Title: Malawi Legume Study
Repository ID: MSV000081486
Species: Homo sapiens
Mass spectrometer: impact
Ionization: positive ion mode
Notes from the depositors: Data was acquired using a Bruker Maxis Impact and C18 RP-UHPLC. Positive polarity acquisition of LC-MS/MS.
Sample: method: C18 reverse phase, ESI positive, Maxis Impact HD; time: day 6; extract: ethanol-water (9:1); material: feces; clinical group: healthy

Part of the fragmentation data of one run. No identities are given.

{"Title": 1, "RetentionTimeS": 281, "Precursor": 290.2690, "peakList": [[104.0676, 13], [121.1098, 8], [159.1149, 7], [188.8651, 8], [197.1312, 6], [204.0378, 7], [218.9882, 7], [224.8992, 8], [242.2206, 6], [247.0711, 7], [255.1477, 7], [261.9175, 6], [271.1091, 12], [288.2909, 7], [290.2723, 100]]}

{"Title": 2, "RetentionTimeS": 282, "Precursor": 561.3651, "peakList": [[93.0659, 13], [96.0811, 10], [128.0486, 9], [130.0772, 9], [142.9365, 12], [171.1186, 10], [193.0249, 7], [201.1279, 8], [221.0941, 7], [225.1724, 7], [249.0399, 7], [310.9617, 8], [338.2039, 10], [350.2517, 6], [355.1713, 8], [365.1252, 9], [367.3372, 21], [375.1758, 9], [381.1379, 7], [384.3336, 10], [397.0588, 8], [413.2520, 7], [419.3667, 8], [426.1053, 9], [430.1030, 6], [444.3375, 6], [449.1143, 7], [449.9904, 7], [503.7932, 8], [505.2750, 9], [513.0462, 9], [514.0034, 7], [525.7862, 8], [547.8716, 7], [558.3344, 6], [561.3657, 100]]}

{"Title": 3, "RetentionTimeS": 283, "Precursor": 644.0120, "peakList": [[109.0932, 9], [188.9252, 8], [207.0050, 7], [240.1410, 7], [241.1912, 7], [251.0981, 10], [287.0174, 12], [292.0024, 7], [294.0535, 10], [313.2576, 7], [317.0714, 7], [322.0994, 9], [327.0157, 7], [338.1197, 6], [339.9136, 8], [353.0898, 7], [365.0322, 7], [391.2498, 7], [401.1382, 7], [412.0894, 7], [419.4459, 9], [421.2338, 7], [437.3092, 7], [461.9233, 7], [468.3125, 7], [539.2896, 8], [543.2797, 9], [548.3580, 7], [574.2874, 9], [593.4005, 7], [602.0161, 7], [602.3171, 12], [616.1674, 8], [641.5040, 7], [642.1883, 8], [644.0089, 100]]}

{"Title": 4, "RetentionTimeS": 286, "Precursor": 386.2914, "peakList": [[83.0844, 5], [86.1013, 6], [95.0791, 5], [96.0858, 5], [109.1021, 5], [133.0719, 5], [138.1408, 6], [152.0255, 5], [158.1099, 6], [161.1318, 7], [163.1519, 6], [174.0280, 4], [177.1267, 4], [184.1626, 8], [184.1832, 4], [188.9779, 6], [192.9467, 4], [207.0250, 4], [215.1044, 4], [255.9319, 4], [270.0608, 4], [272.1144, 5], [275.2454, 5], [297.2520, 6], [298.1739, 4], [310.1335, 4], [315.9925, 5], [327.1819, 6], [344.9167, 4], [349.2271, 4], [363.1551, 4], [367.3388, 4], [369.0495, 5], [384.1604, 6], [384.2677, 5], [386.2945, 100]]}

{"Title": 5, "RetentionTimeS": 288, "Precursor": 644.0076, "peakList": [[106.9678, 7], [136.0058, 5], [144.0796, 7], [151.0773, 8], [155.0855, 9], [162.1346, 6], [174.9466, 6], [186.0796, 7], [187.0845, 6], [202.0370, 6], [212.1429, 6], [226.9566, 6], [293.2127, 6], [300.1294, 6], [317.0562, 5], [337.0992, 7], [383.2674, 7], [407.1487, 6], [447.1520, 7], [468.8790, 8], [474.7310, 7], [537.8217, 9], [556.9800, 8], [582.2686, 12], [586.3177, 6], [594.3092, 8], [594.9920, 7], [596.9813, 6], [624.8286, 9], [626.3979, 6], [641.0198, 16], [641.2876, 7], [641.3217, 8], [641.4885, 7], [641.7952, 8], [644.0068, 100]]}

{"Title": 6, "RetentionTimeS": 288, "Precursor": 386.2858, "peakList": [[81.0665, 6], [85.0279, 10], [109.1026, 8], [121.0684, 10], [136.0031, 6], [136.9932, 7], [144.0940, 8], [162.1164, 8], [165.1550, 6], [166.1639, 8], [167.1727, 7], [171.1085, 7], [177.1614, 8], [184.1803, 7], [190.1683, 8], [204.1400, 6], [205.0736, 8], [205.2045, 8], [212.1531, 8], [223.0625, 6], [237.1282, 5], [243.1764, 6], [246.1299, 6], [249.1215, 9], [253.1933, 7], [266.1164, 5], [268.9001, 5], [270.9319, 6], [286.0413, 6], [299.1216, 5], [327.2010, 5], [355.8745, 10], [371.2550, 10], [383.6705, 6], [384.2771, 9], [386.2897, 100]]}

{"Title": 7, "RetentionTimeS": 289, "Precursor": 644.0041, "peakList": [[109.0291, 8], [130.9839, 12], [135.0808, 9], [150.1245, 9], [185.0979, 7], [190.0215, 6], [203.1207, 6], [205.0848, 10], [257.1486, 6], [270.0544, 6], [291.1290, 8], [298.9500, 11], [327.0145, 7], [336.8390, 9], [352.9773, 7], [354.1210, 6], [358.8449, 6], [367.3191, 8], [393.8889, 8], [405.0511, 8], [405.8517, 8], [413.9853, 11], [421.0002, 7], [421.9565, 10], [425.1479, 9], [508.1440, 7], [530.5547, 9], [538.5942, 6], [554.7791, 10], [559.2584, 8], [570.1750, 8], [600.0344, 6], [623.0150, 7], [640.9966, 7], [641.3135, 8], [644.0128, 100]]}

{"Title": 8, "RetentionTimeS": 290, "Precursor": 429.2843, "peakList": [[109.0988, 6], [133.0995, 5], [145.0986, 11], [149.1368, 10], [160.0202, 7], [173.1345, 7], [177.0147, 5], [179.0001, 5], [194.0482, 7], [197.0351, 7], [199.1536, 13], [217.0047, 6], [226.0265, 8], [227.1445, 5], [237.9875, 5], [241.1938, 6], [266.0240, 7], [267.9359, 5], [287.1410, 6], [309.1256, 8], [325.1645, 5], [328.3651, 9], [342.1102, 5], [349.1670, 7], [355.2052, 8], [367.8192, 7], [368.2493, 6], [379.0357, 9], [401.9940, 5], [403.1783, 5], [411.2825, 5], [413.3046, 16], [414.2483, 7], [426.9771, 11], [427.2855, 5], [429.2804, 100]]}

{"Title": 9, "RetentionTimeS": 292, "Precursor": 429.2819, "peakList": [[84.9579, 6], [133.0979, 10], [142.0859, 7], [150.1017, 7], [158.0195, 8], [158.1039, 7], [158.9645, 9], [159.1158, 11], [165.0650, 6], [165.0981, 9], [172.9619, 6], [178.0115, 10], [185.1327, 9], [187.1115, 10], [207.0856, 6], [224.9807, 6], [245.2063, 7], [248.9305, 6], [285.0000, 13], [292.9227, 9], [337.1889, 6], [356.2655, 6], [359.1849, 10], [360.2467, 8], [366.8436, 8], [386.2790, 8], [396.3064, 7], [398.0903, 6], [403.9879, 6], [408.0461, 10], [411.2855, 9], [413.2443, 8], [413.3127, 23], [414.3051, 7], [418.6932, 7], [429.2780, 100]]}

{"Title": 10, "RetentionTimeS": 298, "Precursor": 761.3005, "peakList": [[98.9836, 7], [172.0733, 7], [180.0766, 8], [184.0766, 34], [195.0974, 7], [225.1199, 9], [227.1160, 7], [241.1296, 17], [244.1168, 7], [256.0661, 8], [257.9534, 7], [293.2070, 7], [297.1244, 8], [299.1378, 100], [300.1299, 10], [342.1037, 9], [382.9854, 7], [421.3875, 10], [438.2552, 10], [446.1472, 7], [471.0286, 9], [475.1696, 87], [476.1680, 37], [480.2397, 8], [497.2010, 7], [517.2216, 7], [519.6672, 7], [573.1508, 8], [615.3983, 7], [650.9874, 7], [668.2843, 7], [683.0075, 8], [701.1030, 7], [714.0919, 7], [759.2807, 25], [761.3061, 10]]}

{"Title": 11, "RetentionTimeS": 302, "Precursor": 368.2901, "peakList": [[85.0284, 100], [97.0233, 65], [134.0226, 57], [135.1244, 72], [149.1291, 43], [161.1251, 39], [166.9525, 35], [171.1142, 46], [175.0366, 37], [175.9044, 57], [185.9540, 39], [189.1580, 54], [193.1016, 39], [215.9168, 59], [227.1323, 37], [229.9229, 50], [234.1040, 35], [238.9326, 44], [239.1231, 35], [265.1946, 43], [276.0237, 41], [283.1521, 50], [289.1147, 48], [290.9884, 41], [301.1394, 57], [317.9988, 43], [324.1039, 61], [329.9556, 74], [343.1748, 44], [348.3097, 50], [355.9583, 35], [356.1073, 57], [366.0715, 46], [366.1297, 59], [366.7709, 37]]}

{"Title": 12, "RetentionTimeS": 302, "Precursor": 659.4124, "peakList": [[109.1076, 7], [121.0269, 7], [157.0933, 9], [203.0533, 6], [215.9868, 6], [253.1356, 8], [271.9948, 8], [280.0528, 7], [287.1698, 9], [303.1295, 10], [329.1171, 11], [343.0959, 7], [350.1464, 7], [377.2156, 7], [381.0060, 8], [383.2392, 11], [388.1885, 7], [424.6990, 11], [435.0580, 8], [437.1940, 14], [440.1373, 9], [447.0139, 8], [484.5613, 7], [495.0392, 7], [517.5331, 9], [534.8646, 11], [538.6086, 8], [579.2921, 10], [580.5255, 7], [590.8278, 7], [612.0275, 11], [613.1862, 10], [622.0250, 10], [655.2823, 7], [657.3433, 16], [659.4116, 100]]}
